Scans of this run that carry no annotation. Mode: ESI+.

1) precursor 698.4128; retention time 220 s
86.0952: 57
129.0966: 49
147.0764: 73
185.1595: 55
198.1270: 42
215.1355: 52
216.0982: 49
217.0879: 84
227.0985: 125
229.1562: 62
244.1280: 1000
245.1295: 179
263.1370: 60
266.0983: 42
270.1430: 50
284.1271: 75
314.2050: 73
331.1620: 49
373.1927: 59
397.2218: 47
414.2321: 94
415.2248: 75
415.7385: 50
444.2121: 48
477.2298: 42
478.2562: 51
576.2736: 44
681.2899: 49

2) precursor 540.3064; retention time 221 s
116.0677: 44
136.0754: 46
182.0771: 77
183.1123: 59
195.1120: 65
198.0831: 46
200.1368: 1000
201.1426: 109
215.1012: 80
215.1370: 780
216.1387: 101
217.1239: 44
227.0973: 52
228.1297: 166
229.1455: 41
230.1096: 50
234.1247: 42
235.1138: 55
257.0885: 42
259.0918: 60
293.1307: 46
308.1960: 85
312.1788: 51
316.1876: 62
339.1575: 50
409.2396: 51
523.1922: 57
537.3132: 58

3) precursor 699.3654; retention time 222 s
86.0954: 51
183.1488: 38
201.1155: 41
213.1299: 37
229.1544: 75
230.1194: 51
244.1286: 174
245.1242: 71
256.1204: 48
261.1458: 52
264.1385: 36
284.1222: 393
285.1271: 43
309.1347: 36
357.1721: 43
369.2086: 40
397.2083: 58
415.2164: 1000
416.2227: 208
417.2313: 42
440.2519: 58
492.2611: 35
514.2960: 46
525.2377: 46
633.8418: 55
634.8344: 37
662.2818: 33
699.3582: 46

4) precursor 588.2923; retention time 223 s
120.0820: 66
136.0742: 75
155.0796: 58
166.0839: 116
169.1316: 49
181.0914: 54
197.1286: 126
215.1364: 224
217.1226: 76
218.0730: 48
225.1168: 45
226.1500: 57
228.1154: 54
233.1244: 44
261.1176: 97
262.1106: 61
263.1354: 1000
264.1410: 405
266.1596: 80
280.1314: 58
283.1466: 99
285.1549: 44
311.1357: 119
326.1674: 81
374.1658: 50
378.1974: 156
393.6822: 47
588.2851: 49

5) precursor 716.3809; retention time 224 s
183.1111: 431
199.0691: 206
200.1376: 708
228.1321: 994
229.1176: 590
244.0919: 428
245.0760: 328
245.1840: 250
312.1519: 170
330.1651: 213
357.1726: 229
358.1595: 452
359.1189: 892
359.2292: 193
426.2161: 185
427.1807: 487
444.2068: 292
455.1766: 634
456.1771: 177
472.2022: 1000
473.2023: 272
540.2667: 365
557.2921: 617
558.2923: 170
568.2593: 180
585.2863: 318
586.2817: 277
716.3826: 888

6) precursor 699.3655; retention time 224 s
86.0945: 45
217.1170: 35
243.1334: 42
244.1250: 79
256.1279: 54
261.1422: 42
284.1212: 291
285.1214: 58
302.1375: 31
397.2042: 58
415.2139: 1000
416.2194: 246
514.2731: 50

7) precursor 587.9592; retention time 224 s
110.0724: 54
120.0802: 36
136.0726: 80
166.0845: 65
169.1301: 72
197.1247: 46
203.1013: 47
209.0885: 34
215.1391: 83
226.1565: 84
244.1246: 32
261.1222: 45
263.1373: 1000
264.1414: 116
283.1404: 33
326.1679: 108
357.1713: 40
378.2019: 67
379.6961: 38
392.1774: 38
489.2269: 48

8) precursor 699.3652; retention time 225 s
243.1316: 48
256.1257: 33
284.1214: 258
285.1237: 33
397.2080: 39
415.2166: 1000
416.2187: 237
417.2222: 37
514.2858: 40
699.3649: 31

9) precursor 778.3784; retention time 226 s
97.0257: 54
129.1026: 61
134.0735: 62
136.0735: 65
157.0923: 45
199.1042: 73
217.1492: 45
219.1380: 51
244.0895: 60
244.1284: 1000
245.1280: 135
264.1425: 51
301.0683: 56
340.1746: 48
340.2418: 48
346.0474: 49
357.1768: 169
391.1956: 108
406.2180: 51
519.2709: 70
542.2822: 50
567.3031: 59
599.2703: 59
659.3140: 51
704.7938: 46
729.3574: 53
757.3720: 54
778.3839: 203

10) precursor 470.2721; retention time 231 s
127.0845: 49
155.0793: 125
183.1093: 39
183.1482: 90
188.0661: 32
201.1170: 61
217.1353: 63
229.1506: 1000
230.1529: 90
244.0876: 44
342.1964: 34
404.7137: 35
410.2407: 76
467.2688: 47

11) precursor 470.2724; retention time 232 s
86.0929: 76
110.0680: 39
127.0846: 92
128.0875: 35
132.1018: 104
133.0573: 43
136.0411: 40
155.0792: 130
166.0842: 34
172.0536: 33
183.1134: 85
183.1470: 39
188.0730: 45
201.1194: 55
211.1055: 54
217.1286: 71
218.1280: 34
228.1317: 38
229.1220: 55
229.1521: 1000
230.1505: 85
244.0881: 46
336.1968: 34
357.1728: 61
390.7250: 40
410.2501: 104
455.1921: 36
467.2658: 64

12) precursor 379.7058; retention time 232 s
116.0597: 62
141.1027: 78
143.1178: 215
171.1115: 284
183.1096: 224
194.1234: 64
199.1073: 561
217.1324: 1000
218.1333: 158
221.0969: 87
224.1099: 66
227.1026: 806
228.1059: 94
229.1133: 258
231.1491: 69
245.1263: 505
246.1255: 63
247.1266: 105
268.1672: 429
273.1502: 66
284.1396: 75
298.1484: 64
314.1851: 68
326.1661: 84
342.1798: 102
344.1787: 221
345.1834: 99
374.1631: 126

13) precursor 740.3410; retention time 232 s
156.0762: 37
159.0978: 44
183.1373: 57
188.0717: 140
189.0719: 53
205.0935: 324
206.1012: 79
211.1416: 192
215.1320: 49
217.1160: 44
244.1300: 52
256.0880: 83
258.0981: 39
263.1371: 55
318.1745: 43
389.1479: 42
393.1741: 38
404.7390: 44
415.2292: 1000
416.2322: 175
417.2238: 47
462.2422: 84
547.2807: 51
572.7321: 37
587.1807: 39
639.2930: 54
732.3148: 41
740.3381: 189

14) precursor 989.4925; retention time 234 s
212.0993: 128
229.1535: 117
437.1599: 50
440.2457: 1000
441.2509: 265
442.2515: 47
550.2471: 82
551.2468: 41
761.3423: 53
989.4904: 216

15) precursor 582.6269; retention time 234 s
86.0958: 49
110.0692: 93
120.0775: 44
136.0706: 100
157.1314: 161
169.1325: 194
185.1253: 89
185.1659: 72
197.1202: 63
209.0882: 80
217.1322: 69
226.1529: 76
229.1562: 110
230.1648: 54
244.1253: 201
253.1959: 50
263.1359: 1000
264.1396: 229
266.1577: 113
309.1699: 43
320.6766: 44
326.1678: 58
360.1977: 59
362.7949: 42
389.2211: 43
394.1933: 46
404.2217: 47
572.3207: 50

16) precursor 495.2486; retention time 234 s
120.0805: 222
162.0953: 66
167.0814: 173
183.1472: 124
184.1093: 97
185.0538: 87
185.1653: 64
203.0632: 90
204.0719: 67
205.0870: 63
207.1113: 992
208.1126: 217
212.1002: 443
229.1525: 1000
230.1563: 186
235.1040: 192
236.1098: 135
264.1295: 95
287.1000: 97
316.1444: 74
325.1889: 70
332.1188: 86
343.1866: 93
419.1625: 101
437.1648: 96
438.1707: 95
440.2533: 70
490.2367: 75

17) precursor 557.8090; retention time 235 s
101.0701: 47
120.0778: 46
127.0818: 58
132.1032: 70
136.0726: 177
155.0786: 203
169.1305: 104
197.1357: 62
215.1357: 1000
216.1408: 96
217.1362: 52
241.0825: 49
243.1309: 46
249.1561: 168
254.1462: 56
258.1057: 144
272.1569: 605
273.1570: 104
284.1220: 64
310.2123: 78
355.1569: 47
385.2385: 75
405.2109: 115
406.2080: 73
415.2143: 81
437.1955: 48
507.2590: 51
534.2527: 58

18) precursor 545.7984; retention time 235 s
129.0997: 104
136.0720: 62
143.1144: 246
144.1241: 61
169.0946: 78
171.1093: 217
199.1075: 48
204.1309: 125
206.0962: 36
217.1319: 1000
218.1375: 174
225.1287: 42
227.1017: 137
231.1630: 89
245.1263: 443
246.1288: 81
292.1649: 40
316.1626: 70
326.1718: 218
327.1688: 60
338.6876: 46
351.2011: 203
374.1747: 49
415.2299: 63
445.2368: 65
450.2703: 121
460.7476: 159
461.2471: 121

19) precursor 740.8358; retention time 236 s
86.0942: 72
101.0714: 76
102.0538: 82
143.1196: 82
145.0607: 157
148.0515: 83
159.0912: 258
188.0662: 144
201.1241: 73
202.1243: 63
205.0938: 664
206.1003: 188
211.1434: 341
233.1678: 63
244.1214: 99
263.1311: 71
318.1802: 142
324.1574: 72
329.0479: 62
387.0326: 69
409.2325: 60
415.2295: 1000
416.2334: 161
419.2293: 68
447.1746: 81
534.2204: 73
735.3356: 72
740.8365: 84

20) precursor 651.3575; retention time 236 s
120.0768: 82
129.0990: 55
136.0751: 48
173.1243: 48
203.1017: 106
213.0718: 46
215.1403: 69
217.1277: 68
219.1215: 43
229.1540: 306
230.1129: 149
230.1494: 52
231.0956: 1000
232.0968: 194
251.1176: 66
263.1420: 217
284.1549: 45
299.1394: 65
327.1295: 47
329.1755: 46
330.1678: 60
391.2268: 62
426.2237: 53
486.7722: 44
487.2924: 50
518.5048: 43
568.3085: 41
582.3126: 48

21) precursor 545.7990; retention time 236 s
86.0950: 49
118.0824: 57
120.0790: 102
129.1001: 37
136.0752: 42
143.1161: 264
144.1195: 55
169.0958: 50
171.1107: 189
204.1317: 114
217.1318: 1000
218.1342: 245
226.1150: 60
227.1015: 164
231.1688: 71
245.1254: 487
246.1284: 64
292.1612: 53
326.1698: 136
351.2007: 120
352.1986: 46
445.2412: 42
450.2718: 68
460.7453: 200
461.2467: 66
461.7469: 58
468.2410: 39
473.2365: 73

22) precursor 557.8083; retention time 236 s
86.0954: 159
116.0669: 81
120.0810: 95
136.0729: 203
155.0778: 181
169.1352: 147
197.1254: 122
215.1365: 1000
216.1411: 218
217.1328: 114
229.1504: 138
230.1023: 159
238.0787: 68
243.1339: 91
245.1355: 89
249.1567: 164
250.1552: 76
264.1374: 81
272.1573: 418
273.1620: 92
284.1289: 147
405.2024: 110
415.2215: 93
423.2896: 65
436.2080: 86
468.2346: 65
534.2472: 122
535.2485: 104

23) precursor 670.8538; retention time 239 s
136.0722: 107
173.1273: 211
201.1230: 927
217.1276: 105
227.1018: 110
229.1510: 90
235.1440: 65
244.1309: 71
245.1282: 141
247.1326: 53
255.1685: 134
261.1263: 72
262.1313: 40
263.1404: 130
270.1184: 67
283.1408: 83
300.1909: 1000
301.1931: 169
358.1978: 780
359.2009: 286
408.1949: 41
435.2553: 84
463.2511: 223
464.2524: 76
521.2639: 96
560.3066: 69
634.3276: 256
635.3275: 103

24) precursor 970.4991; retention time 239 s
130.0628: 71
165.0873: 61
213.1551: 78
229.1293: 64
247.1280: 66
327.1960: 127
372.2339: 63
399.1658: 225
424.2490: 81
425.2507: 75
428.1711: 72
527.2330: 85
583.3381: 100
610.3301: 125
626.3023: 68
644.3026: 482
645.3062: 286
646.2939: 102
689.3350: 62
725.3511: 174
726.3635: 95
758.3455: 287
759.3436: 134
853.4202: 170
854.4308: 164
953.4630: 68
966.0578: 68
970.4955: 1000

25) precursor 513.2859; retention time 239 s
120.0829: 46
148.0653: 36
171.1479: 218
181.0916: 35
199.1438: 100
200.1464: 73
209.0874: 64
227.1003: 46
233.1627: 53
244.1332: 38
245.1118: 1000
246.1161: 123
247.1160: 50
314.1846: 62
342.1851: 202
343.1825: 54
355.1617: 38
356.1401: 36
358.2080: 44
359.2015: 43
366.2203: 40
427.2745: 46
455.2746: 104
456.2625: 99
459.2820: 40
472.2839: 53
485.2124: 36
486.2731: 81

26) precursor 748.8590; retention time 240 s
166.0861: 31
196.0580: 148
217.1322: 64
259.0716: 109
263.1364: 1000
264.1391: 159
265.1425: 33
277.0832: 356
278.0881: 34
279.0815: 32
392.1806: 67
475.1949: 35
503.2014: 31
521.2052: 96
748.8564: 101

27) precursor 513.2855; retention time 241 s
171.1479: 297
199.1420: 120
226.1217: 30
227.1031: 63
245.1123: 1000
246.1151: 124
342.1823: 101
343.1817: 32
358.2055: 40
359.2078: 38
427.2684: 55
428.2723: 33
455.2654: 106
456.2652: 44
472.2885: 74
486.2722: 32

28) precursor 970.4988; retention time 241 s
101.0682: 105
213.1579: 89
244.0905: 86
284.1416: 114
327.2047: 106
398.1839: 63
399.1642: 343
424.2533: 72
468.2522: 72
513.2085: 278
527.2247: 97
582.3378: 64
626.2932: 78
627.2893: 138
644.3046: 1000
645.3090: 251
646.3024: 142
725.3683: 121
726.3519: 152
758.3428: 239
759.3488: 137
821.3795: 66
836.3984: 98
853.4247: 152
854.4041: 84
867.4611: 84
953.4905: 101
970.5106: 667

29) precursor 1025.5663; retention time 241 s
177.0899: 50
215.1372: 64
231.0502: 57
268.1505: 52
286.1294: 49
342.1826: 51
373.1682: 284
415.2340: 58
472.2849: 58
583.3202: 264
653.4009: 120
781.4645: 464
782.4637: 108
810.4129: 69
811.0034: 55
827.4324: 813
828.4314: 294
829.4342: 87
860.2211: 72
887.4347: 53
932.7316: 69
960.1161: 49
966.7452: 49
1004.6196: 52
1014.7177: 51
1015.7802: 59
1021.6472: 52
1025.5626: 1000

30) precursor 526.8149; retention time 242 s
86.0941: 43
171.1109: 39
183.1467: 36
187.1067: 214
188.1107: 31
215.0993: 34
229.1522: 1000
230.1556: 119
353.2305: 30
441.7594: 35
526.8132: 41

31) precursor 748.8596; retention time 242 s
166.0861: 64
196.0571: 81
213.0826: 53
213.1195: 42
217.1352: 56
245.1309: 34
259.0766: 92
263.1375: 1000
264.1425: 113
277.0844: 237
278.0870: 34
374.1648: 36
392.1826: 70
475.1978: 44
493.2114: 31
521.2089: 59
588.3002: 40
748.8574: 43

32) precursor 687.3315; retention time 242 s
167.0783: 37
212.1013: 155
213.1208: 48
217.0798: 112
229.1523: 1000
230.1552: 172
288.1162: 72
343.1922: 60
385.1671: 30
440.2480: 314
441.2487: 79
553.3309: 42
619.2720: 45

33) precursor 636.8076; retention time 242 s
159.0757: 76
187.0693: 32
212.0997: 127
229.1528: 1000
230.1562: 111
309.1443: 48
314.1557: 35
343.1953: 41
423.2213: 34
440.2487: 257
441.2541: 65
500.2148: 37
534.2172: 92

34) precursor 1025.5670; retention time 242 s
120.0774: 74
187.1051: 82
201.1129: 64
234.1075: 68
243.1519: 63
245.1226: 58
280.1523: 81
294.1897: 66
355.1712: 68
356.1387: 65
373.1671: 184
410.1942: 70
540.3058: 87
583.3271: 260
584.3145: 107
617.3170: 63
653.4188: 69
781.4637: 321
782.4608: 187
783.4671: 107
827.4210: 739
828.4243: 441
829.4276: 170
830.4178: 68
902.6761: 80
912.4183: 101
975.3602: 89
1025.5623: 1000

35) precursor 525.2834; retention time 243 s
86.0956: 38
143.1154: 35
171.1127: 49
187.1049: 187
215.0989: 31
229.1525: 1000
230.1555: 125
441.7598: 34
523.3340: 32

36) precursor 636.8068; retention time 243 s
159.0760: 58
166.0487: 38
184.1081: 39
185.0894: 41
187.0689: 35
201.1177: 31
212.1005: 125
213.0997: 31
229.1526: 1000
230.1552: 151
284.1248: 46
309.1412: 32
343.1972: 54
353.1440: 30
371.1514: 37
440.2464: 287
441.2510: 58
500.2168: 57
534.2198: 67
536.2250: 39

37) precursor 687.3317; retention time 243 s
212.1016: 182
217.0783: 200
229.1515: 1000
230.1537: 112
263.1379: 47
288.1168: 110
309.1449: 36
312.1172: 39
343.1920: 85
423.2276: 30
440.2470: 455
441.2457: 106
472.2033: 45
647.3074: 37

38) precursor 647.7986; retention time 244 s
86.0939: 198
129.1012: 94
159.0787: 175
171.1431: 144
187.0716: 91
188.0719: 80
201.1219: 124
212.0987: 110
229.1514: 1000
229.2868: 107
230.1140: 107
245.1834: 73
261.2000: 71
263.1317: 125
263.1546: 89
270.1148: 81
284.1156: 68
299.1379: 69
322.1381: 76
323.1151: 72
326.1960: 81
365.1791: 91
379.2270: 72
419.1818: 129
440.2468: 301
462.2332: 79
539.2504: 73
554.7745: 123

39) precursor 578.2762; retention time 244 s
102.0537: 43
136.0745: 111
185.1591: 61
211.1337: 47
212.0610: 37
229.0909: 50
229.1548: 96
230.0804: 42
245.1132: 38
263.1396: 57
276.1292: 46
279.1326: 1000
280.1324: 100
340.1337: 32
357.1544: 97
375.2038: 32
443.1953: 35
476.2264: 33
487.1953: 52
488.1942: 33
504.2166: 148
539.2458: 43

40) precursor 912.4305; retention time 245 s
212.0994: 84
229.1527: 974
230.1539: 137
269.1215: 40
287.1337: 60
343.1949: 73
440.2484: 1000
441.2532: 265
442.2496: 64
450.1983: 89
527.2552: 32
551.2430: 104
553.3371: 41
666.2810: 63
719.2977: 95
720.3050: 61
737.3086: 413
738.3096: 161
739.3129: 102
755.3975: 79
756.3908: 53
902.4729: 49
903.4459: 30
912.4383: 44

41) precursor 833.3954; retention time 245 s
195.0745: 37
212.1021: 139
213.1013: 38
229.1540: 1000
230.1579: 128
341.1779: 76
342.1791: 34
343.1916: 77
440.2479: 757
441.2537: 183
442.2441: 33
551.2407: 34
553.3234: 36
562.2065: 41
579.2386: 152
580.2422: 43
755.3856: 33

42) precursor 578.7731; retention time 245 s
86.0966: 56
120.0771: 36
136.0727: 58
185.1649: 128
211.1438: 60
213.1611: 47
229.1558: 131
230.1516: 33
243.1082: 34
244.1328: 33
263.1385: 126
279.1320: 1000
280.1367: 168
357.1464: 69
358.1368: 71
375.1653: 38
442.2031: 49
470.2257: 30
488.1915: 36
504.2206: 104
539.2500: 104

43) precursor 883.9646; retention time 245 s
132.1026: 61
136.0716: 128
201.1198: 102
212.1060: 79
217.1098: 52
229.1538: 276
230.1590: 53
231.1463: 56
244.1270: 1000
245.1269: 159
256.1688: 55
263.1393: 91
300.1913: 363
357.2074: 64
417.2220: 62
418.2253: 97
426.2094: 88
435.2556: 111
440.2471: 279
463.2466: 129
464.2529: 98
465.2578: 67
640.3696: 66
708.3731: 80
734.3820: 54
783.4016: 59
864.3812: 53
883.9709: 278

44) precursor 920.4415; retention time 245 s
132.0665: 70
212.1058: 84
228.1293: 65
229.1515: 880
230.1580: 125
392.1932: 66
440.2482: 1000
441.2542: 220
450.1944: 301
452.3413: 71
474.2167: 69
553.3279: 111
640.3372: 93
640.3784: 177
641.3708: 136
666.2687: 65
720.2899: 75
737.3046: 611
738.3414: 163
739.3077: 68
755.4001: 129
787.3878: 76
834.3590: 113
839.8010: 98
904.1767: 65
912.4287: 158
918.4862: 734
918.8149: 84

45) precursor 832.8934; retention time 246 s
212.1004: 163
229.1529: 984
230.1564: 152
292.1271: 38
343.1959: 74
423.2261: 34
440.2487: 1000
441.2511: 221
562.2137: 32
579.2415: 148
580.2416: 41
755.3942: 64
832.9030: 36

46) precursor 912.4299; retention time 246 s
212.1023: 42
229.1524: 841
230.1558: 119
269.1247: 54
287.1316: 77
343.1917: 56
422.2393: 33
440.2473: 1000
441.2469: 216
442.2498: 56
450.1885: 113
451.2025: 31
551.2396: 87
552.2498: 30
553.3265: 46
666.2669: 93
667.2679: 65
668.3643: 42
719.2909: 95
737.3060: 472
738.3096: 148
739.3013: 75
755.3936: 69
756.3854: 49
912.4211: 46

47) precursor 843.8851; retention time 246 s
212.1026: 119
217.1326: 45
227.0991: 46
229.1527: 1000
230.1553: 150
244.1256: 130
245.1292: 37
264.1349: 58
292.1313: 62
309.1484: 38
341.1793: 57
343.2019: 53
393.1728: 55
440.2486: 840
441.2496: 210
442.2516: 54
462.2316: 83
491.1768: 55
508.2030: 49
509.2089: 37
553.3254: 60
579.2432: 183
580.2411: 70
668.3696: 35
755.4067: 65
832.8770: 51
835.3729: 38
843.8777: 135

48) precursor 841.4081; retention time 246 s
211.1411: 39
212.0983: 74
229.1525: 1000
230.1089: 34
230.1574: 135
231.1703: 39
244.1252: 113
292.1259: 88
293.1318: 33
309.1563: 33
341.1794: 43
343.2039: 59
376.2184: 40
423.2227: 35
440.2502: 957
441.2530: 200
462.2402: 56
508.2165: 48
562.2137: 61
579.2384: 195
580.2394: 74
653.3380: 35
734.9161: 32
755.3914: 82
756.3990: 65
824.8751: 34
832.8992: 42
833.3912: 52

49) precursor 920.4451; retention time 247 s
141.0643: 89
205.1235: 90
229.1536: 544
230.1543: 110
231.1599: 123
287.1283: 157
392.1790: 91
440.2477: 1000
441.2597: 406
553.3272: 91
554.3112: 107
640.3652: 450
641.3732: 268
667.2631: 108
688.3162: 103
719.2865: 107
720.3120: 104
737.3170: 366
738.3129: 108
739.3109: 149
740.3235: 135
755.3908: 126
787.3734: 206
835.4202: 91
885.1019: 87
911.9393: 128
912.4214: 130
918.4708: 913

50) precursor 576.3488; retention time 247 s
86.0938: 118
116.0679: 55
120.0782: 46
136.0741: 33
155.0806: 44
183.1479: 50
185.1626: 991
186.1692: 118
187.1028: 59
213.1582: 433
214.1615: 49
229.1521: 1000
230.1555: 227
270.1801: 96
279.1297: 125
376.2205: 53
404.7268: 36
441.7573: 31
576.3438: 69

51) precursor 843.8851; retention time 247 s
86.0953: 70
171.0686: 39
212.1013: 248
226.1129: 46
229.1522: 1000
230.1603: 130
244.1222: 39
264.1271: 65
292.1174: 48
293.1273: 51
309.1214: 52
318.1952: 40
323.1627: 44
343.1945: 72
345.1855: 45
393.1822: 62
440.2469: 990
441.2505: 225
491.1688: 55
508.1987: 38
562.2292: 63
579.2388: 229
580.2357: 61
619.2943: 49
676.2725: 40
755.3968: 157
833.3968: 74
833.8958: 48

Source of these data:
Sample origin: Mus musculus
MS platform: maXis
Preparation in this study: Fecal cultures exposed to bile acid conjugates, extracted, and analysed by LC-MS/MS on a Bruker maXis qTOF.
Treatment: Phe-conjugated bile acid
Method: LC-MS maXis
Material: fecal culture
Dose: 5 uM
Data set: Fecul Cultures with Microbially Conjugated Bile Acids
